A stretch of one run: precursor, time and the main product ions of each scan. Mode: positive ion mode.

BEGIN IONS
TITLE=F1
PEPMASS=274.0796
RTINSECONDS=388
56.049 18
70.070 9
84.050 14
98.990 9
102.057 100
104.110 23
125.006 9
126.974 9
134.048 9
153.040 9
END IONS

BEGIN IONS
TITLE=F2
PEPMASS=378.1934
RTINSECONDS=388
102.061 30
110.080 15
125.003 30
134.100 30
175.122 46
179.113 30
204.111 30
223.112 100
260.158 46
343.196 30
END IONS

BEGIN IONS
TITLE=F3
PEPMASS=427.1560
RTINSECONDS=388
70.079 14
84.044 14
97.031 14
126.116 14
130.060 43
136.068 79
137.073 28
144.083 14
250.099 100
298.115 28
END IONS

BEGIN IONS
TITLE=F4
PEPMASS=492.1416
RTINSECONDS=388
56.966 25
61.955 25
80.908 25
106.940 25
110.076 50
156.082 50
177.037 75
250.088 50
346.053 100
377.208 50
END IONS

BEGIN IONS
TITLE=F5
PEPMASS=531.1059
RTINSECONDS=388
140.013 33
156.026 33
175.097 33
177.041 33
212.005 67
243.051 67
385.005 100
401.035 67
403.228 67
474.983 67
END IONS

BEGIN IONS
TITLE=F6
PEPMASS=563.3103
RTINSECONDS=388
84.084 11
104.054 27
129.105 32
156.084 11
187.078 11
229.165 11
246.194 32
260.155 21
377.246 27
563.309 100
END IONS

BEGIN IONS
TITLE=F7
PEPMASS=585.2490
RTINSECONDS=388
72.085 25
75.979 25
95.095 25
117.002 25
137.940 25
153.094 25
399.216 75
480.506 50
563.306 100
568.307 50
END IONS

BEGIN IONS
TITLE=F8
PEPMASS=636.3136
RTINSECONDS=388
70.071 4
95.942 4
183.930 4
216.981 4
226.881 4
244.192 4
262.259 4
585.216 8
585.355 8
636.313 100
END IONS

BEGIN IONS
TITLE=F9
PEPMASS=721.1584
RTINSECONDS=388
129.849 20
136.066 40
140.134 40
168.151 20
232.095 40
428.054 100
524.087 100
542.096 60
636.327 40
716.894 40
END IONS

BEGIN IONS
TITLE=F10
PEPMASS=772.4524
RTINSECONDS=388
154.192 9
169.162 9
171.072 9
314.148 18
459.267 18
465.099 18
542.109 18
625.346 18
721.405 27
772.450 100
END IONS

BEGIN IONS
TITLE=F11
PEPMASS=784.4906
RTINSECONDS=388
90.110 25
169.064 25
216.913 25
240.137 25
245.071 25
258.140 25
315.175 50
772.438 100
772.731 50
773.798 50
END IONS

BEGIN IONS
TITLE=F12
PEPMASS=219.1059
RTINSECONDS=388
41.040 10
44.052 21
56.050 5
84.048 100
85.030 10
98.980 10
102.061 16
130.056 21
148.067 21
156.070 10
END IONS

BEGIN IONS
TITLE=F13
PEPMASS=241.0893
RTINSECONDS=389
98.977 100
196.965 3
223.989 3
END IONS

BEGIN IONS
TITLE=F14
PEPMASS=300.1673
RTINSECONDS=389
44.050 11
54.984 11
60.979 11
70.066 100
84.043 11
86.063 33
89.058 11
98.063 11
98.977 22
203.115 81
END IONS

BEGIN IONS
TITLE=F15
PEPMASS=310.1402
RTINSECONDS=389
70.066 21
76.023 45
78.019 100
84.047 48
118.015 17
130.056 19
144.032 16
146.017 16
164.024 32
213.134 35
END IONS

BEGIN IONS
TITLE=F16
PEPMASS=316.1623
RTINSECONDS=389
57.072 9
70.066 100
76.026 9
77.026 9
78.021 13
84.043 17
102.061 9
164.022 22
199.113 32
245.124 13
END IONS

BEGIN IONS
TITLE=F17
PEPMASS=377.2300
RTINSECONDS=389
70.068 22
116.071 12
130.089 14
158.094 32
175.124 62
203.111 15
259.150 17
333.200 27
342.187 11
377.229 100
END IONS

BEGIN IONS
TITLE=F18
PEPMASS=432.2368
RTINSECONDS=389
70.066 22
116.072 22
129.109 22
158.099 22
169.069 22
173.062 22
175.122 45
258.128 34
377.227 80
432.237 100
END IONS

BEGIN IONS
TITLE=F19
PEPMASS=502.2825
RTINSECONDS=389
46.067 8
70.069 8
106.039 8
106.908 8
215.118 16
243.053 16
368.036 31
369.042 23
432.237 16
502.281 100
END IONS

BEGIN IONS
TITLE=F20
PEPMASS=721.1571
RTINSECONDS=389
63.919 25
99.863 25
100.083 25
232.089 50
368.038 50
374.045 50
428.066 50
502.299 75
524.084 100
542.096 75
END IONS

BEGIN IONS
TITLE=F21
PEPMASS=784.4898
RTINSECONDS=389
120.084 5
129.105 5
240.146 5
359.885 5
384.870 5
428.051 5
470.308 5
496.749 5
721.401 7
784.496 100
END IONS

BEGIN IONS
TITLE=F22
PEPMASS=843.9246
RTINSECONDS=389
182.089 13
189.209 13
199.893 13
212.760 13
357.224 26
610.641 26
777.901 26
784.484 100
791.328 26
843.928 75
END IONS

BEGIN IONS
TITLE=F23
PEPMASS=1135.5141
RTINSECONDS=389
66.065 3
75.990 6
85.938 3
163.795 3
164.950 3
297.794 3
843.757 6
843.928 6
844.459 6
1135.508 100
END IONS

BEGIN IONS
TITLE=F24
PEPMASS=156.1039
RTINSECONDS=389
56.051 9
66.036 2
68.051 5
81.047 11
82.055 18
83.064 67
93.048 34
95.063 8
110.077 100
END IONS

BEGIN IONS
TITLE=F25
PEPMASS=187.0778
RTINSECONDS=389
54.037 2
56.050 7
70.066 4
81.046 7
82.055 15
83.063 44
84.048 5
93.047 37
95.061 5
110.074 100
END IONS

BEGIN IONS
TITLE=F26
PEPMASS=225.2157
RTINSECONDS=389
44.055 5
64.929 5
70.069 28
81.060 5
82.074 5
83.001 15
84.047 15
96.085 100
139.128 15
159.097 10
END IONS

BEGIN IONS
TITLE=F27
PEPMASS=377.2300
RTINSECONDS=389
70.066 11
130.093 10
158.099 18
175.122 89
203.113 18
254.129 13
259.148 24
333.208 18
342.192 11
377.227 100
END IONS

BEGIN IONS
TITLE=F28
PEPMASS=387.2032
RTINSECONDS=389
70.066 100
84.045 5
90.058 5
141.107 36
169.100 32
173.102 6
175.124 5
201.093 30
298.158 8
377.232 18
END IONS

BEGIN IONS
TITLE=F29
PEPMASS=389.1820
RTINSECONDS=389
70.066 100
84.083 47
86.096 23
129.105 35
147.117 35
159.080 35
171.122 47
181.105 35
199.113 47
203.101 35
END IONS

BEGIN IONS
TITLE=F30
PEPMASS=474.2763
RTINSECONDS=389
70.070 10
74.061 10
84.083 10
126.061 10
129.105 100
157.085 10
175.126 15
230.160 25
323.189 15
341.195 20
END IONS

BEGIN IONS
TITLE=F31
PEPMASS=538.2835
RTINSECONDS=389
85.043 12
205.102 18
216.109 12
281.065 12
282.067 18
283.062 18
335.158 12
417.054 12
474.282 18
538.284 100
END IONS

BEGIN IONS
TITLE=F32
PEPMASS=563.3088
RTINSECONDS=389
104.050 14
129.107 52
187.088 14
246.190 27
260.153 63
377.227 27
399.099 14
428.218 14
538.284 14
563.303 100
END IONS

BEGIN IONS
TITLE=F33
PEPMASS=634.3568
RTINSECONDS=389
104.115 2
126.148 2
129.099 2
258.122 4
260.153 4
377.238 4
467.782 4
563.297 6
572.140 4
634.354 100
END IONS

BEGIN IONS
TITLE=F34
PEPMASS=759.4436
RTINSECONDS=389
127.834 1
179.230 1
180.019 1
202.043 1
281.067 3
356.083 3
430.104 3
504.119 3
634.347 7
759.452 100
END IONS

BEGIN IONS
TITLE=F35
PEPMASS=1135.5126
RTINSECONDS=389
236.041 3
253.724 3
266.025 3
546.174 6
617.425 6
759.433 44
776.295 6
1037.879 6
1081.918 6
1135.514 100
END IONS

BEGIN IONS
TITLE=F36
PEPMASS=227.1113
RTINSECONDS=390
70.069 100
72.079 33
82.028 33
83.064 33
84.045 100
95.064 33
103.003 33
107.096 33
116.078 67
181.103 67
END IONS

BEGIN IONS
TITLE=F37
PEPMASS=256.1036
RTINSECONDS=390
60.082 15
71.076 8
80.975 8
86.100 47
89.064 8
104.112 100
124.059 15
125.003 65
166.068 24
184.081 20
END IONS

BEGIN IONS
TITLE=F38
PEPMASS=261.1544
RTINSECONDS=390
59.074 11
60.084 11
70.068 27
98.083 11
98.979 11
104.108 16
105.111 11
174.002 11
215.147 100
261.152 60
END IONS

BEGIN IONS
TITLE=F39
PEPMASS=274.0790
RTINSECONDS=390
44.050 11
56.050 28
84.048 17
86.102 17
99.058 22
102.057 100
104.110 83
125.003 17
159.081 17
166.066 17
END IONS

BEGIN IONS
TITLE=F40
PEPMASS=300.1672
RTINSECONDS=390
55.950 9
65.014 9
65.890 9
70.066 100
83.064 17
110.073 47
156.084 17
159.069 17
203.111 85
282.164 17
END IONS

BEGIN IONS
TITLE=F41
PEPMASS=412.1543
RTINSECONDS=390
59.064 14
130.049 29
142.039 14
152.075 22
162.029 14
179.057 22
216.098 100
234.106 46
291.079 22
412.155 29
END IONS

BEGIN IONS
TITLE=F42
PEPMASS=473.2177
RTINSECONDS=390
110.076 27
126.058 33
156.079 44
235.087 33
236.080 20
252.119 48
253.102 90
263.147 20
270.130 100
353.172 20
END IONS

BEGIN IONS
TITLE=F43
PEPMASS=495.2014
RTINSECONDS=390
123.060 3
226.074 3
238.094 3
243.108 8
252.115 3
253.107 5
264.291 3
275.084 8
358.136 18
495.197 100
END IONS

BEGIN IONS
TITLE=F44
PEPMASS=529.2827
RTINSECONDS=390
141.109 9
143.089 9
169.102 29
214.128 13
298.163 9
316.166 100
374.056 13
375.223 9
387.211 19
495.200 16
END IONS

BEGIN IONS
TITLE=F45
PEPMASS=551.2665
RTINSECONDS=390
58.043 1
65.055 1
70.068 1
83.981 1
142.832 1
316.174 3
351.186 3
422.227 6
503.182 3
551.270 100
END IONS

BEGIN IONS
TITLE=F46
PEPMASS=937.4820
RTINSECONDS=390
133.080 2
255.900 2
306.144 2
324.236 2
328.163 2
330.088 2
330.954 2
369.936 2
551.274 16
937.475 100
END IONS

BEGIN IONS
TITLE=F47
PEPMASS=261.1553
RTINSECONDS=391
58.069 6
70.065 12
71.071 6
86.100 6
98.979 6
100.079 9
138.064 6
172.118 6
215.151 100
261.154 83
END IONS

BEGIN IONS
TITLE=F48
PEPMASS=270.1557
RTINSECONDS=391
56.051 8
70.066 100
88.026 12
110.074 8
126.058 8
134.027 12
173.099 27
192.106 12
215.149 8
253.160 8
END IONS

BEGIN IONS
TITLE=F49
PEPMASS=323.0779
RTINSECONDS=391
70.065 8
76.042 8
81.035 100
85.042 10
92.021 19
130.054 28
131.046 17
177.035 51
231.052 10
296.815 13
END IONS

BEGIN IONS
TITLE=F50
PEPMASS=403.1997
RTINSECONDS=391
70.068 100
81.037 60
102.057 40
130.059 40
131.048 40
155.087 60
171.179 40
175.124 60
201.129 40
256.136 60
END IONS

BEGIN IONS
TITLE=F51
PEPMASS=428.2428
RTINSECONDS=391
112.085 17
116.072 17
136.068 34
184.080 100
197.109 17
293.125 17
296.148 17
313.170 26
348.085 17
368.033 60
END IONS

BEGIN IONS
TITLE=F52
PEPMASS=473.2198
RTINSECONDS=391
110.073 11
126.056 33
156.082 18
225.103 18
235.094 15
236.071 11
252.115 50
253.104 86
270.130 100
455.217 15
END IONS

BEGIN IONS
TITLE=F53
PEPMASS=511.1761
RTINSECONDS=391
70.065 10
89.064 10
177.044 10
231.047 10
253.104 15
291.059 10
328.703 10
374.108 36
493.141 10
511.170 100
END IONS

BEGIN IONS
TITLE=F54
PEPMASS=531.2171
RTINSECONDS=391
91.968 4
129.069 4
140.024 4
171.113 4
187.078 4
243.060 6
327.135 100
345.144 6
401.041 8
511.183 6
END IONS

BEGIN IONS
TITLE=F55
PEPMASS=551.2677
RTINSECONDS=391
125.001 1
201.131 2
213.209 1
279.749 1
327.130 3
376.212 2
404.213 2
422.216 5
505.255 1
551.263 100
END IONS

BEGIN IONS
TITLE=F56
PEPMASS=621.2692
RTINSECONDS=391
53.037 4
119.103 4
120.081 4
132.968 4
133.906 4
162.012 4
180.092 100
264.896 8
551.260 60
586.869 8
END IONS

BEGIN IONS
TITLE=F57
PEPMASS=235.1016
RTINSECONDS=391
43.032 10
53.969 10
60.044 100
84.047 50
102.063 30
130.052 30
151.869 30
179.872 30
207.883 40
220.196 20
END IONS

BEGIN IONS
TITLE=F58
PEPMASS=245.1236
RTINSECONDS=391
70.068 100
END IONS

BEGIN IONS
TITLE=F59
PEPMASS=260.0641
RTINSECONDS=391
46.068 2
70.066 100
88.039 9
98.984 13
104.109 3
115.090 2
END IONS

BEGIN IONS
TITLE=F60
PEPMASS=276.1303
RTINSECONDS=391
44.050 83
70.066 20
84.047 100
110.067 12
112.087 12
130.054 20
146.084 12
147.084 16
156.070 16
175.124 24
END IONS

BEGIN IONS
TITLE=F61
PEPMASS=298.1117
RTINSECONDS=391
45.030 14
61.013 14
84.048 55
136.065 100
136.935 28
169.038 28
193.116 41
239.125 41
253.089 28
280.097 28
END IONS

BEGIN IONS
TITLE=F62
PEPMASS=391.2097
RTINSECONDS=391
60.045 10
70.065 19
116.072 10
130.064 12
149.028 23
158.099 31
175.125 29
245.130 27
373.195 15
391.209 100
END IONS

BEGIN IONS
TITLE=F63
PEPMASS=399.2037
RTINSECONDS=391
70.068 80
97.031 17
116.075 40
136.065 29
155.087 100
227.114 28
250.097 71
271.099 21
284.129 41
340.930 24
END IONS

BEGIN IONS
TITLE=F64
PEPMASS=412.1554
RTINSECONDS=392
76.020 23
130.052 34
142.037 34
155.090 23
162.028 34
184.080 23
198.085 23
216.096 100
227.108 23
234.097 46
END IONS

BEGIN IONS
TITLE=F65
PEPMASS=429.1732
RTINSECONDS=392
122.074 100
156.065 40
179.057 10
199.075 4
256.100 3
291.069 3
300.125 36
308.099 11
412.152 4
429.172 62
END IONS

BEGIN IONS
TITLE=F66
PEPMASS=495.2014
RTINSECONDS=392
70.069 17
122.074 100
156.066 17
179.053 17
243.108 23
245.113 23
300.122 77
358.138 80
375.150 17
429.169 76
END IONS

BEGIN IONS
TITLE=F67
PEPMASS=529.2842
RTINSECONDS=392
70.070 6
141.102 6
143.086 8
169.100 24
219.106 11
316.164 100
374.048 11
375.229 8
387.208 28
495.191 11
END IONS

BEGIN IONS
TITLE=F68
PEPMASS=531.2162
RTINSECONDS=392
70.065 4
129.105 4
140.021 4
184.029 4
187.084 4
316.164 14
318.161 6
327.130 100
513.199 6
531.212 30
END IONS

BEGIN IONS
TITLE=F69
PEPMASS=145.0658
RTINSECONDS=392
62.931 100
103.958 15
131.970 7
END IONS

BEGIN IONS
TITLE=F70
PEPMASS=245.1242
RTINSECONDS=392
70.068 100
END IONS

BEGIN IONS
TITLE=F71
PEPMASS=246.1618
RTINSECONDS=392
70.068 100
71.070 41
116.074 3
158.096 3
175.127 3
END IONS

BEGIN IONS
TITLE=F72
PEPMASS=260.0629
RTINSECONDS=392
42.035 11
46.066 8
60.047 8
70.066 48
71.070 16
88.042 95
98.986 100
104.112 10
116.074 10
173.030 10
END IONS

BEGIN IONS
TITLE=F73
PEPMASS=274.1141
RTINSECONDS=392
42.036 8
56.050 8
76.040 19
84.048 80
99.060 100
102.056 14
104.110 37
130.054 33
145.063 11
153.072 35
END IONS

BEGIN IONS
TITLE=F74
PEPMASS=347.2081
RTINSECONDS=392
60.048 13
74.065 13
84.083 69
99.058 13
102.057 20
125.051 13
127.051 13
129.109 100
130.057 13
173.014 13
END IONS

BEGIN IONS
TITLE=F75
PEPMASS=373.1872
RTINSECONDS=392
59.991 11
70.066 100
84.087 11
102.057 16
116.074 16
127.093 28
129.105 71
148.066 16
155.087 55
226.127 16
END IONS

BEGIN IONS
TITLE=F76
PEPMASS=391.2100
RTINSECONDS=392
60.047 16
70.069 11
112.089 12
115.089 12
130.062 15
158.096 20
175.124 28
245.133 39
373.193 16
391.209 100
END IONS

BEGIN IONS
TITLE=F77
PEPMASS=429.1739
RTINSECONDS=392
122.074 100
156.065 42
179.059 9
199.075 4
233.068 4
300.125 34
308.105 17
391.209 5
412.146 4
429.172 60
END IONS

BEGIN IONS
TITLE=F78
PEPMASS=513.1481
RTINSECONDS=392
122.076 25
156.060 16
184.079 90
250.097 65
264.046 100
300.130 37
360.069 51
378.085 22
429.166 51
513.149 66
END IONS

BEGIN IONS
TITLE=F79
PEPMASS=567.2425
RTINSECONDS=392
54.924 9
179.053 14
183.155 9
233.064 9
243.058 9
245.128 19
258.135 9
279.246 9
308.107 14
567.243 100
END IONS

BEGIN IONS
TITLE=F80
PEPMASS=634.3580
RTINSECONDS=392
155.886 1
158.092 1
374.043 2
514.331 2
529.293 2
567.249 2
598.375 2
617.328 2
632.388 2
634.354 100
END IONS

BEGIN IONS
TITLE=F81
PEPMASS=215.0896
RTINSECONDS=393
41.040 22
56.049 22
68.050 22
70.068 76
71.070 22
81.047 32
84.049 43
122.076 100
123.084 43
154.047 32
END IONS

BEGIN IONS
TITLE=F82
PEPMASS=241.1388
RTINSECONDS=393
54.990 3
56.968 3
71.952 5
95.067 5
96.070 5
97.081 5
98.979 100
109.080 22
126.107 5
153.072 5
END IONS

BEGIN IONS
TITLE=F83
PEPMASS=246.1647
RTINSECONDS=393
44.050 11
60.056 6
70.066 100
71.070 57
112.093 2
115.090 4
116.072 10
130.099 4
158.099 6
175.124 11
END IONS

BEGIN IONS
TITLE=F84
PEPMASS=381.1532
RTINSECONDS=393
70.065 100
71.072 20
115.092 13
126.055 13
156.072 13
158.099 13
169.060 13
175.120 13
196.010 13
249.094 13
END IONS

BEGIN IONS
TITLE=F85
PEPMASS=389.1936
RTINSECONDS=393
70.065 30
88.042 14
100.041 12
112.092 12
116.074 12
158.101 36
175.126 66
273.130 23
371.178 10
389.191 100
END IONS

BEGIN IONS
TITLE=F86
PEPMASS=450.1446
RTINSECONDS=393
126.025 25
129.104 50
148.011 50
158.094 75
175.118 50
252.064 50
270.072 75
335.212 50
361.318 50
389.191 100
END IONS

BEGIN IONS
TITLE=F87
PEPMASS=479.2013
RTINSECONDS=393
64.064 9
70.065 9
144.106 82
145.066 19
179.053 37
233.073 19
308.097 19
329.024 19
332.128 19
346.056 100
END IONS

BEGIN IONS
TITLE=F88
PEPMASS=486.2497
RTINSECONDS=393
86.097 50
129.104 25
213.130 50
258.117 50
266.096 75
366.156 100
371.178 50
452.146 50
468.296 50
469.169 50
END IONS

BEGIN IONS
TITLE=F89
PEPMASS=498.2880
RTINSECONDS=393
70.076 7
81.007 7
89.882 7
157.820 7
162.883 7
213.132 20
286.160 100
352.061 26
480.266 13
486.200 13
END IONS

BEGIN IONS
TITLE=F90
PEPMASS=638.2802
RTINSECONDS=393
98.066 2
133.991 2
141.121 2
147.859 2
172.982 2
184.071 2
330.095 6
331.105 4
498.308 7
638.286 100
END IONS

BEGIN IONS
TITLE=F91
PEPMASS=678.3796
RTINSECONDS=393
70.019 8
86.100 8
98.066 8
185.081 8
186.082 8
204.089 23
442.078 15
538.092 15
638.268 100
638.818 15
END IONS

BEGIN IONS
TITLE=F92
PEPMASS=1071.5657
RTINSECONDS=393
244.910 100
246.073 100
254.928 100
257.312 100
263.777 100
303.700 100
306.260 100
311.183 100
316.086 100
330.078 100
END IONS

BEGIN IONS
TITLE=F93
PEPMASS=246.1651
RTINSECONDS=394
44.049 6
60.056 9
70.068 100
71.070 30
72.082 6
112.089 5
114.070 5
116.074 18
158.099 11
175.129 27
END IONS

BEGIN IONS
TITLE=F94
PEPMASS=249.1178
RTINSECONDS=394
42.016 7
56.051 19
70.068 15
74.064 100
84.044 91
102.057 67
120.072 15
130.054 19
140.081 11
186.080 11
END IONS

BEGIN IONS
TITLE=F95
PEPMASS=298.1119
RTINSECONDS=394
102.059 75
123.059 50
136.068 75
151.055 75
152.039 75
169.069 50
178.106 75
193.114 100
236.065 50
239.126 50
END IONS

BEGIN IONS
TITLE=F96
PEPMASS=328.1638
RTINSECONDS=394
70.068 100
98.990 10
110.074 7
116.075 17
125.078 7
167.085 10
185.098 49
196.073 13
213.126 21
231.114 10
END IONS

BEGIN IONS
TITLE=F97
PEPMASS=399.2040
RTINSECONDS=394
70.066 100
102.061 12
116.071 37
127.090 9
155.087 92
227.115 25
250.104 20
256.141 23
284.138 67
399.200 11
END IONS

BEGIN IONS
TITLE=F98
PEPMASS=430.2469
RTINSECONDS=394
84.087 10
122.074 37
123.079 20
129.104 86
155.087 10
156.065 13
157.067 10
186.130 100
297.162 32
301.129 15
END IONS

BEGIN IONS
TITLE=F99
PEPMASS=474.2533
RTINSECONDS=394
70.066 33
72.083 11
74.064 16
100.047 11
102.057 11
129.107 100
244.179 16
263.150 16
430.192 16
474.254 75
END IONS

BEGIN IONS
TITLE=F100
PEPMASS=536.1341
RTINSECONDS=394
76.044 19
147.071 44
258.061 40
260.076 49
277.062 31
281.062 100
333.087 31
358.072 56
415.048 31
433.117 31
END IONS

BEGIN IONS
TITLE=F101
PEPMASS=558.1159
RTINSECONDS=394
73.050 5
94.009 5
180.092 40
181.103 14
260.088 9
333.074 9
458.100 23
461.101 9
503.135 9
558.112 100
END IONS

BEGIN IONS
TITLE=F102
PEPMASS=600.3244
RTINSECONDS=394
70.065 4
169.110 6
214.128 12
257.174 4
285.165 10
316.164 100
382.230 6
387.206 12
453.270 8
558.129 6
END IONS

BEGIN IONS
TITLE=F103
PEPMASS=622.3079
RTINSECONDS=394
316.164 2
382.217 1
387.189 1
493.273 1
587.275 1
600.326 2
604.272 1
622.307 100
END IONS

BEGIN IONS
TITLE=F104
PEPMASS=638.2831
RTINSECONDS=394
85.021 2
97.929 2
101.884 2
280.107 3
330.083 13
331.087 3
493.260 5
509.250 3
622.310 46
638.289 100
END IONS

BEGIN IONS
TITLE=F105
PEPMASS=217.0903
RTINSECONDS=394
46.939 33
55.059 33
60.055 33
76.986 33
81.077 67
84.050 67
98.981 100
101.063 67
111.045 67
198.998 67
END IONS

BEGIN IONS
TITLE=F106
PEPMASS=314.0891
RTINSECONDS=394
70.066 75
81.073 25
87.117 25
92.057 25
97.050 25
100.023 25
120.048 25
126.058 25
134.064 25
182.090 100
END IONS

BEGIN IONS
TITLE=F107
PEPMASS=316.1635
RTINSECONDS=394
44.053 2
57.071 3
70.068 100
72.081 2
84.045 3
130.053 2
141.109 26
148.068 7
169.101 6
219.104 11
END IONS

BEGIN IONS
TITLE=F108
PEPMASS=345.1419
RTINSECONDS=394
70.068 22
81.035 16
152.041 22
181.989 22
199.024 31
216.053 16
226.076 22
251.067 16
283.047 27
310.059 100
END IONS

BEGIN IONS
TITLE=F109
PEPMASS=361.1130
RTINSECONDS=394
60.061 40
70.066 100
86.099 40
112.089 40
115.093 40
116.075 40
124.998 40
134.064 80
136.065 60
175.127 40
END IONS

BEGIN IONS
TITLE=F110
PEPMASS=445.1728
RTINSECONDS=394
70.068 17
84.049 8
123.059 8
129.107 21
130.110 17
155.045 8
226.078 8
325.138 13
427.160 13
445.168 100
END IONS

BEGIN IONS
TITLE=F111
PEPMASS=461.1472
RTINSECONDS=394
70.069 67
71.001 33
85.082 33
94.034 33
103.888 33
111.041 33
112.053 100
129.106 33
342.918 67
445.168 67
END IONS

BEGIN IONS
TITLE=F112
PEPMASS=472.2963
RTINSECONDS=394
70.069 29
84.081 18
129.106 59
183.157 71
226.133 22
244.141 27
262.150 100
326.183 43
375.240 22
472.295 100
END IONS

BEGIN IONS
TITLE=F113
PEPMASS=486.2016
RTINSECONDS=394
70.068 17
136.065 17
266.096 17
346.064 17
364.180 17
366.162 17
468.314 17
469.178 17
472.276 26
486.197 100
END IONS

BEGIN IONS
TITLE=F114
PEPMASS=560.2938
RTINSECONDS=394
72.083 28
136.067 42
147.077 28
161.977 28
272.253 28
286.163 28
314.148 28
348.088 55
368.203 28
413.234 100
END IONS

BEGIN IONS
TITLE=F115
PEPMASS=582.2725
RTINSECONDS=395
164.857 7
173.075 4
177.045 7
182.129 4
182.896 4
184.081 4
276.083 7
520.132 7
560.325 7
582.273 100
END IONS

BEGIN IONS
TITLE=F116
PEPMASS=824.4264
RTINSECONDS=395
173.089 25
181.868 25
186.042 25
228.855 25
249.069 25
258.122 25
265.091 25
269.087 25
582.283 100
789.370 50
END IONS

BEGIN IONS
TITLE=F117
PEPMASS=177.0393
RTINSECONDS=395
43.020 8
55.022 8
70.066 76
71.071 100
72.085 8
74.026 19
85.043 16
87.065 8
114.079 31
134.105 12
END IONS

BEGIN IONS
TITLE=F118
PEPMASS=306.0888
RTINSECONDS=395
56.051 9
74.061 100
76.040 11
84.048 38
85.043 13
130.053 38
131.048 14
159.078 14
177.041 26
181.065 9
END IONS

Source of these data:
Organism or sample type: Homo sapiens
Acquired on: ABI Sciex 6600 TripleTOF
Preparation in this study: Cells extracted with acetonitrile:methanol:water 2:2:1 with labeled internal standards, homogenized, sonicated, dried, reconstituted in 50% acetonitrile; HILIC (BEH Amide) UPLC with TripleTOF 6600 IDA, positive mode.
Strain: MCF-7
Material: breast cancer cells
Genotype: YEATS4 knockdown
Sample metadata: sample source: MCF-7 cell
Dataset: Untargeted metabolomic profile in control and YEATS4 knockdown MCF-7 cells
Repository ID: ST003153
